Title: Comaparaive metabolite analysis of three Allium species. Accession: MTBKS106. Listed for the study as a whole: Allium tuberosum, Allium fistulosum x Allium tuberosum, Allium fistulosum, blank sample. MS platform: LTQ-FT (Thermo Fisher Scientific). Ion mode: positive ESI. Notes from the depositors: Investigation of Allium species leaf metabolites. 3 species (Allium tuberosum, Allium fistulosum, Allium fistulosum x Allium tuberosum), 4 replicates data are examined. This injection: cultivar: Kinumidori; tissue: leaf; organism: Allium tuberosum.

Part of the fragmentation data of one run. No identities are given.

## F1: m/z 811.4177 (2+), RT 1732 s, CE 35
666.105  14.1,
679.769  28.2,
680.559  33.3,
722.648  11.9,
736.568  100.0,
737.579  18.2,
788.119  19.6,
793.215  8.1,
1164.577  17.8,
1165.538  8.9

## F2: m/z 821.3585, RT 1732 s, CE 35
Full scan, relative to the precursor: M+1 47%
494.112  3.3,
506.265  19.2,
627.326  31.8,
659.188  68.8,
666.192  4.6,
698.180  3.0,
789.259  100.0

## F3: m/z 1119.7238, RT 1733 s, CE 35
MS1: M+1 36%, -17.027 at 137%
519.273  54.3,
578.238  17.5,
630.799  36.2,
762.022  21.3,
945.281  35.7,
980.723  100.0,
999.127  19.0,
1001.551  37.4,
1061.867  16.6,
1079.084  33.6

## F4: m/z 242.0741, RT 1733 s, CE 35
168.069  11.5,
201.077  87.8,
204.045  35.1,
204.874  14.4,
206.013  20.5,
207.083  37.7,
214.161  17.4,
225.189  100.0,
232.849  21.3,
233.745  11.5

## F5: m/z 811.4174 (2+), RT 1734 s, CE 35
665.979  10.4,
679.831  26.0,
680.506  30.2,
722.646  13.3,
736.571  100.0,
737.542  19.0,
788.147  20.8,
1065.535  7.5,
1164.531  15.0,
1165.529  12.0

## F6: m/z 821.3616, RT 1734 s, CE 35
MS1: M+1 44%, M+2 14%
494.140  3.4,
506.242  18.7,
627.190  33.9,
659.116  69.6,
666.171  4.0,
698.183  4.6,
789.303  100.0

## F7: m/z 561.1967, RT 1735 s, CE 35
339.024  18.1,
464.353  15.8,
474.367  29.0,
500.001  37.4,
500.956  20.5,
507.079  20.8,
517.012  22.7,
528.998  15.6,
543.058  100.0,
545.169  20.0

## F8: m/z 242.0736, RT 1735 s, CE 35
196.205  63.5,
197.222  35.9,
198.043  22.0,
201.099  19.1,
203.842  86.9,
205.957  55.7,
214.125  37.9,
219.078  19.5,
223.233  66.3,
225.147  100.0

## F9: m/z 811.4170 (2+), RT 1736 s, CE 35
666.099  11.0,
679.825  27.4,
680.565  23.5,
722.705  10.7,
736.580  100.0,
737.547  16.4,
787.957  9.1,
788.635  9.3,
1164.580  16.7,
1165.609  9.3

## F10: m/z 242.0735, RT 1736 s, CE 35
109.035  41.7,
190.922  40.5,
196.156  76.5,
199.156  46.9,
201.073  100.0,
206.100  100.0,
210.138  50.0,
214.181  83.1,
227.274  53.2,
233.094  81.2

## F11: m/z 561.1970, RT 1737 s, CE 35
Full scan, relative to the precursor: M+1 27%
339.098  47.0,
472.564  48.8,
473.285  48.4,
474.414  98.0,
499.752  90.5,
500.917  57.3,
525.024  51.9,
542.614  53.2,
543.260  100.0,
544.932  68.3

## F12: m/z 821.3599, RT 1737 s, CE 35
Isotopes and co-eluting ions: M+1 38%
506.170  19.4,
627.167  33.6,
641.238  3.3,
659.134  100.0,
666.224  5.2,
698.082  6.2,
738.180  3.5,
788.614  20.0,
789.258  83.1

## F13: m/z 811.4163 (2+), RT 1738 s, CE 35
666.046  18.0,
679.845  47.4,
680.599  50.8,
722.593  19.8,
736.316  81.8,
737.063  100.0,
788.118  29.2,
793.641  12.1,
1164.550  23.9,
1165.619  16.1

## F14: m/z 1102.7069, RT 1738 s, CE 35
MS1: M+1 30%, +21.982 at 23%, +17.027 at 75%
485.274  17.5,
486.194  20.8,
647.276  20.2,
648.250  22.3,
665.267  77.2,
666.291  100.0,
892.465  13.4,
989.479  10.3,
1044.551  16.1,
1084.703  47.0

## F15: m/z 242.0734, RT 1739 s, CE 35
179.207  20.3,
198.069  32.2,
199.217  22.0,
200.173  24.3,
203.984  39.9,
214.194  54.2,
221.157  100.0,
223.202  25.5,
224.198  91.7,
227.030  54.4

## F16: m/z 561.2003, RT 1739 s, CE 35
339.059  31.0,
463.521  35.9,
473.034  51.2,
474.518  100.0,
499.930  57.0,
501.012  50.8,
517.157  44.9,
543.067  75.7,
544.953  48.0,
548.563  33.3

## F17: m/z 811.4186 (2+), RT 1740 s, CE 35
665.823  8.8,
680.077  50.1,
681.043  9.6,
722.364  7.7,
723.124  8.4,
736.583  100.0,
737.525  19.6,
788.179  15.5,
1164.562  14.9,
1165.559  9.6

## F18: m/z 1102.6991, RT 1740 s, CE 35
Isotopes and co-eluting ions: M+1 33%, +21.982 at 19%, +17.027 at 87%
485.278  25.2,
486.249  21.4,
647.290  18.5,
648.412  29.8,
665.246  82.1,
666.284  100.0,
891.694  10.5,
892.462  11.0,
1044.486  23.3,
1084.596  30.6

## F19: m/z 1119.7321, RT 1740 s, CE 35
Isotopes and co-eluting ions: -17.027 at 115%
666.630  66.1,
759.274  36.9,
788.850  55.0,
818.346  32.7,
833.493  57.9,
870.849  21.5,
1082.288  44.0,
1086.962  97.4,
1101.652  20.8,
1103.736  100.0

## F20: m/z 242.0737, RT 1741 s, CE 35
169.124  21.0,
196.133  27.9,
197.072  29.4,
197.954  29.1,
199.159  24.2,
200.842  81.1,
203.928  21.3,
205.033  26.1,
206.152  41.8,
224.041  100.0

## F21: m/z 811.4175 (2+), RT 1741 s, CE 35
666.003  13.1,
680.040  44.3,
681.057  9.9,
722.576  11.0,
736.575  100.0,
737.567  18.2,
788.114  14.5,
793.165  9.1,
1164.528  17.3,
1165.527  9.9

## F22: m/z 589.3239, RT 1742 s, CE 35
441.114  24.3,
497.203  35.1,
503.225  24.3,
543.167  26.0,
545.003  79.7,
549.383  26.5,
570.699  35.9,
571.373  98.6,
574.116  33.0,
575.094  100.0

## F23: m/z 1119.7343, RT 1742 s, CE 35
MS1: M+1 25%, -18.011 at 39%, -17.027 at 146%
429.350  22.4,
745.151  17.9,
862.105  29.2,
888.110  30.4,
917.490  25.5,
948.367  53.5,
957.509  24.0,
984.453  25.1,
1050.675  32.1,
1101.539  100.0

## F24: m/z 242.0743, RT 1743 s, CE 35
140.182  23.3,
168.191  54.3,
201.139  100.0,
203.894  81.2,
206.154  79.6,
212.900  45.1,
214.225  48.7,
223.911  92.4,
227.089  53.7,
233.214  25.6

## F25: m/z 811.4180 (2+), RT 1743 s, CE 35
680.056  43.9,
681.054  10.3,
722.610  14.1,
736.583  100.0,
737.509  19.1,
788.102  17.2,
1065.406  8.3,
1164.566  16.0,
1165.539  8.2,
1221.627  7.3

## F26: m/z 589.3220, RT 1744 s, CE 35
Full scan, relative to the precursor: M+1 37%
499.123  22.3,
503.183  25.5,
543.145  30.3,
545.144  53.2,
553.141  24.0,
558.291  26.5,
570.825  46.7,
571.463  51.6,
574.025  31.8,
575.193  100.0

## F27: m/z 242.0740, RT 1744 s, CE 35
159.110  30.4,
182.980  100.0,
186.144  46.7,
198.137  30.2,
199.129  34.3,
201.203  34.1,
204.110  59.0,
206.064  44.8,
224.201  66.6,
234.126  38.9

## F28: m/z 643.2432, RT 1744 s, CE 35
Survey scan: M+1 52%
377.139  100.0,
379.281  8.3,
395.213  22.2,
437.004  25.4,
463.006  11.4,
481.139  23.7,
523.043  7.9,
557.063  26.9,
583.054  15.4,
599.140  39.2

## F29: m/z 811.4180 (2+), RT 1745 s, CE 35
666.082  13.0,
680.124  50.4,
722.635  14.9,
736.560  100.0,
737.385  15.9,
788.108  17.1,
793.134  9.4,
1065.559  8.2,
1164.576  15.7,
1165.575  11.1

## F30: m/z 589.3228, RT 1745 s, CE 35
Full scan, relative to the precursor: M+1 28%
305.275  26.9,
323.147  37.2,
455.113  32.0,
543.108  39.6,
545.197  74.0,
558.410  27.2,
571.067  100.0,
572.830  38.2,
573.791  39.3,
575.196  77.2

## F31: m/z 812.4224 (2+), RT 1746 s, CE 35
666.569  15.9,
680.252  23.9,
681.013  44.4,
736.912  53.2,
737.557  100.0,
788.818  19.3,
794.194  13.2,
802.757  10.2,
1165.526  12.7,
1166.590  17.9

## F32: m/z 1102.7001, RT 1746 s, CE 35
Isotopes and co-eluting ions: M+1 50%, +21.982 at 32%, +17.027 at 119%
485.302  19.5,
486.223  15.8,
647.307  24.2,
648.370  22.1,
665.286  100.0,
666.406  80.5,
892.438  9.8,
1044.415  18.9,
1083.583  20.4,
1084.656  30.3

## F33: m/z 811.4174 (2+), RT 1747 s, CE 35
666.061  20.2,
680.108  82.2,
680.978  14.9,
722.598  18.3,
736.287  94.4,
737.022  100.0,
788.136  29.9,
793.611  12.1,
1164.550  29.1,
1165.538  16.1

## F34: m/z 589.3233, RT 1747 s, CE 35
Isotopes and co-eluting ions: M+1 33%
455.126  22.1,
498.891  31.6,
543.004  41.8,
544.615  30.0,
545.328  36.8,
553.019  49.4,
558.324  41.2,
571.010  65.4,
574.134  27.0,
575.086  100.0

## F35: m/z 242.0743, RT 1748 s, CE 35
169.026  27.5,
183.121  68.8,
195.980  32.5,
199.219  29.1,
201.033  56.0,
204.081  46.1,
206.029  60.5,
214.237  71.3,
224.222  100.0,
233.229  39.1

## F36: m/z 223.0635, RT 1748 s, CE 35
207.094  100.0,
209.005  6.4

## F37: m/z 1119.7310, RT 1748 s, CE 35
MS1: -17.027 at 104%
411.007  23.9,
731.523  23.1,
768.361  51.7,
847.495  32.9,
950.292  30.3,
957.656  35.5,
1055.832  30.2,
1087.803  100.0,
1098.013  53.6,
1103.790  31.6

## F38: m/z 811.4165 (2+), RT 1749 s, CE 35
666.584  8.0,
680.106  46.8,
681.133  9.5,
722.627  12.9,
736.597  100.0,
737.487  18.3,
788.137  20.3,
1164.534  14.1,
1165.571  8.4,
1221.597  8.6

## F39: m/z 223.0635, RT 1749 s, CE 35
207.056  100.0,
208.965  6.6

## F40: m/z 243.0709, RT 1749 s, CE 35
187.229  19.9,
194.147  18.4,
199.049  43.4,
200.243  38.4,
202.105  77.9,
222.165  22.9,
225.088  100.0,
226.171  19.1,
228.015  29.8,
233.988  29.3

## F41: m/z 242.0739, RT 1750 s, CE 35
197.892  29.2,
199.166  33.8,
201.013  100.0,
204.054  40.2,
207.069  21.8,
214.112  38.1,
221.251  25.4,
224.191  42.0,
233.069  26.7,
233.846  25.8

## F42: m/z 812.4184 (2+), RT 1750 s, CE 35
666.705  13.1,
680.237  24.7,
681.036  47.4,
723.570  14.0,
736.770  36.2,
737.395  100.0,
738.067  26.2,
789.028  30.2,
1165.540  11.6,
1166.560  16.8

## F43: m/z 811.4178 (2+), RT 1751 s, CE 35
665.890  7.5,
680.115  44.9,
681.006  10.1,
722.672  10.3,
736.608  100.0,
737.547  14.8,
788.050  18.0,
1065.460  7.7,
1164.557  14.0,
1165.576  9.4

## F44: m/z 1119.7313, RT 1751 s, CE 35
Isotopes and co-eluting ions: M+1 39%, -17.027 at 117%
663.913  17.3,
805.851  39.5,
838.104  28.7,
1025.437  100.0,
1044.118  17.7,
1051.401  50.5,
1060.579  21.4,
1076.625  58.3,
1098.623  60.1,
1101.603  21.0

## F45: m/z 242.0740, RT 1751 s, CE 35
198.074  20.4,
199.012  22.6,
201.044  100.0,
203.995  22.6,
206.246  33.4,
207.202  20.7,
212.241  16.9,
213.877  26.2,
223.902  22.3,
230.032  17.8

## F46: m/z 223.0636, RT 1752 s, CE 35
207.053  100.0,
209.040  7.3

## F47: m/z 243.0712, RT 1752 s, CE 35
183.179  31.7,
197.172  15.8,
199.061  66.3,
202.099  88.5,
213.191  27.4,
214.882  44.3,
222.159  32.5,
225.119  100.0,
233.963  28.9,
234.797  45.7

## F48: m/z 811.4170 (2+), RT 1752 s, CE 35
665.815  6.7,
666.517  7.9,
679.835  25.0,
680.540  29.2,
722.568  13.6,
736.620  100.0,
737.539  13.1,
788.099  17.0,
1164.527  15.4,
1165.622  9.1

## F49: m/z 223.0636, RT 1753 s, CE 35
207.086  100.0,
208.967  7.3

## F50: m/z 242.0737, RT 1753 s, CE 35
172.132  18.8,
185.003  35.0,
196.026  29.0,
199.178  19.1,
200.113  29.5,
201.067  100.0,
211.855  21.8,
218.939  32.3,
224.161  73.2,
233.179  41.3

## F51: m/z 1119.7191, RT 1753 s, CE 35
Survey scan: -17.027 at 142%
485.448  27.6,
491.523  17.3,
651.489  22.2,
679.533  100.0,
806.483  41.3,
807.134  40.1,
827.271  36.6,
972.491  28.8,
1074.793  56.4,
1083.886  95.7

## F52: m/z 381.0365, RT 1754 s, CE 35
312.137  42.6,
312.997  100.0,
340.128  3.1

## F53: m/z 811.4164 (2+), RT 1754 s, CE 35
666.507  8.8,
680.094  46.7,
680.995  10.4,
722.954  7.7,
736.608  100.0,
737.507  19.6,
788.062  18.9,
801.885  7.9,
1164.529  16.1,
1165.484  11.5

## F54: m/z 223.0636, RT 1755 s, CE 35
207.035  100.0,
208.949  7.2

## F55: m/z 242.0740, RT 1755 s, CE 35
168.019  35.2,
170.216  27.0,
200.188  56.3,
201.068  62.2,
203.995  49.5,
205.986  18.0,
214.231  29.0,
224.043  100.0,
225.098  37.3,
234.025  30.4

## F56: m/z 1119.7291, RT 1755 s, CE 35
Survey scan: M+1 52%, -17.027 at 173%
507.133  68.4,
609.441  82.7,
731.269  38.0,
795.458  52.0,
811.385  83.4,
819.644  76.1,
961.500  97.9,
963.375  100.0

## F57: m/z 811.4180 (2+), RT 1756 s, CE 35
666.080  20.3,
680.130  81.7,
722.593  23.6,
736.355  100.0,
737.043  97.1,
788.143  29.7,
793.487  21.3,
1164.583  24.0,
1165.614  18.9,
1221.532  13.3

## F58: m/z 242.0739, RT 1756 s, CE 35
140.038  34.9,
196.139  57.8,
200.793  72.1,
204.056  63.2,
206.119  23.6,
214.142  26.7,
219.080  25.0,
223.269  47.5,
224.196  100.0,
225.093  22.5

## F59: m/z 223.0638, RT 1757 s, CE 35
207.041  100.0,
209.048  7.5

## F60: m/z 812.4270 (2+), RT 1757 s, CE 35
666.770  9.4,
680.405  24.0,
681.070  28.5,
723.274  10.8,
737.208  100.0,
737.971  27.1,
789.060  21.2,
802.736  11.3,
1165.594  9.7,
1166.584  13.2

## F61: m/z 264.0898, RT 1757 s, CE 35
217.995  3.3,
246.241  6.0,
248.980  100.0

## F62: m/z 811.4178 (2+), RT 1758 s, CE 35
666.085  13.3,
679.782  29.1,
680.524  28.9,
722.387  7.7,
736.610  100.0,
737.547  16.3,
788.140  18.7,
1065.460  7.7,
1164.574  17.1,
1165.569  9.4

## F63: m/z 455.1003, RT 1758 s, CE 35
261.105  6.2,
303.062  4.5,
321.055  8.4,
365.100  5.6,
369.022  85.3,
394.895  25.4,
411.172  100.0,
437.102  10.7,
438.942  4.8,
446.037  4.1

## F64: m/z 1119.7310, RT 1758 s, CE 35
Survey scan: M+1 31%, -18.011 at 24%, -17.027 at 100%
459.113  22.1,
535.047  39.6,
719.187  20.3,
783.175  63.0,
943.307  41.8,
970.302  25.2,
986.126  23.8,
1009.044  37.2,
1083.927  26.0,
1103.907  100.0

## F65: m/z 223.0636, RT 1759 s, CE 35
207.021  100.0,
208.997  7.2

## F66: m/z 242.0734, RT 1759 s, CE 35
171.196  27.4,
178.054  26.4,
197.859  100.0,
200.978  42.0,
203.006  24.7,
204.147  43.4,
205.046  34.1,
206.138  40.0,
220.214  26.7,
235.063  23.8

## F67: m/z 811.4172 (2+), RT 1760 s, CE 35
666.048  20.5,
680.085  79.2,
681.012  14.6,
722.624  22.3,
736.363  100.0,
737.043  91.3,
788.139  32.9,
793.252  14.6,
1164.477  27.9,
1165.573  14.2

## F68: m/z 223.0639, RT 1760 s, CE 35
207.018  100.0,
209.017  7.6

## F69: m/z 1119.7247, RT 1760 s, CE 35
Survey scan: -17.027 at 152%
643.511  100.0,
765.206  35.5,
837.244  40.8,
917.599  16.3,
960.664  12.0,
975.221  41.9,
1022.251  34.0,
1088.232  64.6,
1101.254  19.9,
1104.385  13.5

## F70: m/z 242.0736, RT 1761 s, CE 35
133.016  20.7,
168.079  21.3,
184.970  24.0,
196.048  43.1,
197.773  70.3,
200.894  65.1,
204.064  61.9,
216.006  34.5,
224.031  100.0,
230.911  22.3

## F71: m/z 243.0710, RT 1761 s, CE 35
145.156  6.9,
185.091  4.5,
197.161  15.8,
199.033  100.0,
201.937  50.1,
217.210  4.6,
221.754  8.4,
225.197  44.9,
234.279  12.5,
235.198  11.0

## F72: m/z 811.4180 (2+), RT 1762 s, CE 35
666.105  19.0,
679.861  38.8,
680.508  48.8,
722.611  19.5,
736.345  100.0,
737.096  97.1,
788.086  29.6,
1065.448  15.1,
1164.501  28.5,
1165.561  16.1

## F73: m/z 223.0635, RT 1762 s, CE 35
207.013  100.0,
208.956  7.2

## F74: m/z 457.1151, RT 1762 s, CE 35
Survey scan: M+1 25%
216.886  9.5,
242.891  8.1,
260.913  48.4,
320.951  100.0,
366.878  12.9,
371.273  19.3,
396.849  26.5,
413.103  55.1,
439.268  12.3,
441.018  13.4

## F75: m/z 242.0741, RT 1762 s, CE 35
149.068  16.5,
156.102  17.0,
184.113  16.3,
201.043  83.7,
204.225  44.3,
213.199  18.5,
221.041  46.8,
224.087  100.0,
227.196  21.8,
234.059  35.7

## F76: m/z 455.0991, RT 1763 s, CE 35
260.898  11.6,
318.912  9.9,
320.797  7.9,
369.133  81.6,
394.946  31.7,
411.049  100.0,
436.238  9.6,
437.132  14.2,
438.943  12.6,
439.817  8.1

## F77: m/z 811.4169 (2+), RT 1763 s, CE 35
666.038  9.6,
679.807  27.4,
680.566  24.1,
722.442  8.5,
723.062  8.9,
736.559  100.0,
737.507  18.6,
788.052  14.1,
1164.581  17.9,
1165.567  9.2

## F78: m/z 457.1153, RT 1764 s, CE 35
175.051  9.0,
230.869  8.4,
243.022  13.4,
260.907  63.2,
320.915  100.0,
366.914  10.9,
371.142  12.9,
396.978  36.0,
413.076  63.4,
439.086  10.6

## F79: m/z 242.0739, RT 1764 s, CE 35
145.090  18.5,
198.015  35.8,
199.161  36.8,
200.241  31.8,
201.145  81.8,
203.947  21.3,
206.077  100.0,
214.087  36.9,
233.294  15.4,
235.170  24.3

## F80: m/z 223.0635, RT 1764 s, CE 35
207.020  100.0,
208.971  7.9

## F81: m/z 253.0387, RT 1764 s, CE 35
145.047  10.7,
163.000  100.0,
197.115  4.2,
206.149  5.8,
207.150  10.8,
212.045  4.6,
217.203  6.4,
234.280  9.2,
235.206  21.0,
237.030  9.1

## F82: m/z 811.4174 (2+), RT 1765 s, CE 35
666.058  12.3,
680.118  44.9,
681.026  9.5,
722.677  13.1,
736.599  100.0,
737.451  18.0,
788.089  16.4,
793.571  7.8,
1164.531  14.4,
1165.547  9.4

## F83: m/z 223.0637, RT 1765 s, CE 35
207.019  100.0,
209.023  6.7

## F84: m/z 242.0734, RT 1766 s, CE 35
170.193  12.9,
176.050  15.4,
185.169  25.8,
191.988  11.7,
197.252  14.7,
201.242  28.0,
204.083  22.7,
214.230  14.2,
218.969  25.1,
223.942  100.0

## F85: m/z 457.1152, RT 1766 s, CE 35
175.020  9.2,
242.962  16.1,
260.824  54.7,
320.962  100.0,
367.035  14.5,
371.153  17.9,
397.114  27.6,
413.046  55.0,
439.190  14.0,
441.022  13.4

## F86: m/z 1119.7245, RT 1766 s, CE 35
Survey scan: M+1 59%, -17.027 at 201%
638.169  77.0,
794.135  88.2,
808.286  82.7,
818.818  40.6,
837.474  83.9,
902.057  94.7,
1075.174  100.0,
1087.387  50.0,
1097.256  58.5,
1101.427  91.3

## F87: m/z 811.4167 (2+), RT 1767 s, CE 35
666.533  16.3,
680.155  90.3,
681.092  15.3,
722.734  23.1,
736.364  100.0,
737.071  91.8,
788.212  27.4,
1164.641  31.1,
1165.575  15.5,
1221.626  13.1

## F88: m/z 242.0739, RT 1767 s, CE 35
184.835  36.8,
197.903  38.2,
200.175  27.3,
201.025  25.1,
203.993  62.5,
206.056  48.6,
213.951  30.4,
222.878  23.7,
223.981  100.0,
234.784  52.5

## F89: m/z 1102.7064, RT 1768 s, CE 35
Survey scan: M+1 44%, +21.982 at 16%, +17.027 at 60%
485.335  32.9,
486.368  21.2,
647.355  25.7,
648.288  20.9,
665.274  100.0,
666.322  88.3,
1043.892  12.1,
1044.608  11.4,
1083.740  21.0,
1084.697  35.4

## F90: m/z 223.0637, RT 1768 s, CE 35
207.088  100.0,
208.996  6.6

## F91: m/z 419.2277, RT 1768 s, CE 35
364.675  13.0,
369.843  12.7,
378.254  100.0,
381.761  17.1,
382.378  28.7,
396.290  44.6,
400.837  22.2,
403.688  24.0,
404.880  15.8,
408.076  51.9

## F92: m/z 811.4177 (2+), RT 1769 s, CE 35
666.483  7.5,
680.085  50.2,
681.023  7.7,
722.708  10.9,
736.563  100.0,
737.551  17.1,
788.085  16.3,
793.234  9.4,
1164.532  16.0,
1165.620  10.3

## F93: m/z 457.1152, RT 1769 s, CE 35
175.004  13.3,
217.032  12.3,
230.989  8.8,
242.989  14.8,
260.911  75.1,
320.934  100.0,
366.932  13.5,
371.100  9.9,
396.894  30.3,
413.060  64.9

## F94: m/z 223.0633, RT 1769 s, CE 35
207.020  100.0,
208.990  7.3

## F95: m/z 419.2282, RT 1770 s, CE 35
271.138  10.2,
288.210  15.9,
317.182  9.8,
373.130  10.4,
374.035  12.3,
378.078  100.0,
381.836  21.1,
400.967  28.4,
403.111  32.3,
403.789  12.1

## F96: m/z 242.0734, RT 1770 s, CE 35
170.183  27.4,
196.007  48.7,
196.924  28.2,
198.004  88.3,
204.131  46.9,
213.092  37.2,
221.031  27.1,
224.244  100.0,
225.211  36.3,
232.866  49.8

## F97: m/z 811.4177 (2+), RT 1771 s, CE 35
666.065  13.4,
679.759  27.1,
680.533  31.4,
722.646  13.8,
736.578  100.0,
737.490  18.2,
787.894  12.1,
788.665  10.1,
1164.487  16.9,
1165.520  12.1

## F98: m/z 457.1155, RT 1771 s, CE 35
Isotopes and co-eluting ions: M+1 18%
174.991  15.1,
217.039  11.8,
243.023  24.6,
260.962  80.7,
276.886  9.8,
320.960  100.0,
366.957  13.3,
371.096  10.0,
396.898  34.0,
413.116  70.5

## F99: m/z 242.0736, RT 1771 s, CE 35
159.177  15.6,
170.134  13.7,
171.116  24.2,
198.080  18.5,
201.052  43.8,
204.056  24.7,
210.222  15.8,
214.213  24.3,
224.124  100.0,
226.095  34.0

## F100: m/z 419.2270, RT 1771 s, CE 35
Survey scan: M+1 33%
127.110  21.1,
187.096  16.6,
289.051  12.1,
325.100  13.1,
361.240  12.7,
378.179  100.0,
387.755  11.6,
395.682  14.7,
400.837  13.0,
401.443  16.2

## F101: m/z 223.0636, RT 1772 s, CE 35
206.996  100.0,
208.967  7.5

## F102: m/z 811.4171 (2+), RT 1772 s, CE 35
665.795  7.3,
666.587  7.6,
680.122  47.2,
722.577  12.4,
736.570  100.0,
737.529  18.9,
788.100  19.6,
1065.449  8.0,
1164.543  16.7,
1165.586  10.5

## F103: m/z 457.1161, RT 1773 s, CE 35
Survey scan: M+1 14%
175.053  12.4,
217.034  11.3,
230.989  9.4,
242.953  18.6,
260.910  73.5,
276.985  10.0,
320.964  100.0,
367.021  11.0,
396.969  30.4,
413.059  64.0

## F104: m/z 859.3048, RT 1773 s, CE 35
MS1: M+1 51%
456.973  36.8,
582.600  26.2,
587.062  84.5,
696.545  34.2,
697.653  31.0,
739.135  81.5,
770.953  26.7,
816.618  65.3,
840.567  100.0,
841.355  46.5

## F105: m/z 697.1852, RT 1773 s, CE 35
457.430  36.5,
467.378  92.8,
469.322  80.1,
559.451  34.3,
623.885  71.0,
630.511  49.2,
650.924  43.3,
661.242  55.8,
678.567  69.8,
679.544  100.0

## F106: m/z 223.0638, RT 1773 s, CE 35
207.040  100.0,
208.964  7.2

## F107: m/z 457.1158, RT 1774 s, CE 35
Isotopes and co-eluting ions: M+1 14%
175.036  9.6,
217.089  10.9,
231.014  9.5,
243.047  17.8,
260.907  72.0,
320.892  100.0,
367.036  13.4,
371.065  10.2,
396.976  26.5,
413.041  56.0

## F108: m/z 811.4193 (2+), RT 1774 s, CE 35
666.660  9.3,
679.907  29.2,
680.558  26.1,
722.624  13.2,
736.615  100.0,
737.525  14.3,
788.089  16.9,
793.125  8.4,
1164.531  15.3,
1165.579  10.3

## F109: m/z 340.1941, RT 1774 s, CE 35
219.181  100.0

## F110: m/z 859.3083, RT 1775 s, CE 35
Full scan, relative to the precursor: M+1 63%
456.939  100.0,
554.047  50.8,
587.093  49.0,
602.841  55.4,
686.510  41.5,
696.448  69.5,
714.510  50.7,
839.766  75.6,
840.511  70.4,
841.395  51.9

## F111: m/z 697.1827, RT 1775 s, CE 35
379.128  32.1,
469.391  71.0,
491.424  35.2,
534.734  39.0,
617.099  60.4,
622.986  29.2,
641.230  25.7,
661.242  26.7,
679.128  100.0,
679.757  27.4

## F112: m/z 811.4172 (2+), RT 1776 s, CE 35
666.094  9.8,
680.107  46.5,
681.127  8.2,
722.589  10.5,
736.610  100.0,
737.544  14.7,
787.830  7.0,
788.606  10.7,
1164.518  14.4,
1165.536  9.0

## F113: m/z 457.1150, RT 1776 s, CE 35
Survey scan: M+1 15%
175.020  15.7,
217.032  12.7,
231.039  10.7,
242.966  22.0,
260.942  80.6,
320.986  100.0,
366.982  12.7,
396.935  33.7,
412.338  11.6,
413.100  53.9

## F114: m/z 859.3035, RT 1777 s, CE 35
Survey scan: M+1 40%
413.151  34.5,
503.914  47.1,
548.799  36.2,
696.315  47.0,
697.215  38.4,
722.674  73.8,
728.792  92.6,
752.351  31.5,
798.111  38.3,
840.399  100.0

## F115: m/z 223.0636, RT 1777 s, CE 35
207.024  100.0,
208.948  6.7

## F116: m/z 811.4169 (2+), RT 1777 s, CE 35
666.054  19.2,
679.801  41.0,
680.519  49.9,
722.673  19.1,
736.309  94.1,
737.049  100.0,
788.101  31.2,
793.541  16.5,
1164.560  30.9,
1165.573  18.2

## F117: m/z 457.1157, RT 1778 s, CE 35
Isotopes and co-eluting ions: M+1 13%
174.993  11.1,
217.048  10.2,
230.949  9.2,
243.023  16.9,
261.018  63.3,
320.880  100.0,
366.949  11.3,
371.135  10.4,
396.910  28.4,
413.058  52.2

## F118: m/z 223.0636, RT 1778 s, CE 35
207.027  100.0,
209.028  7.3
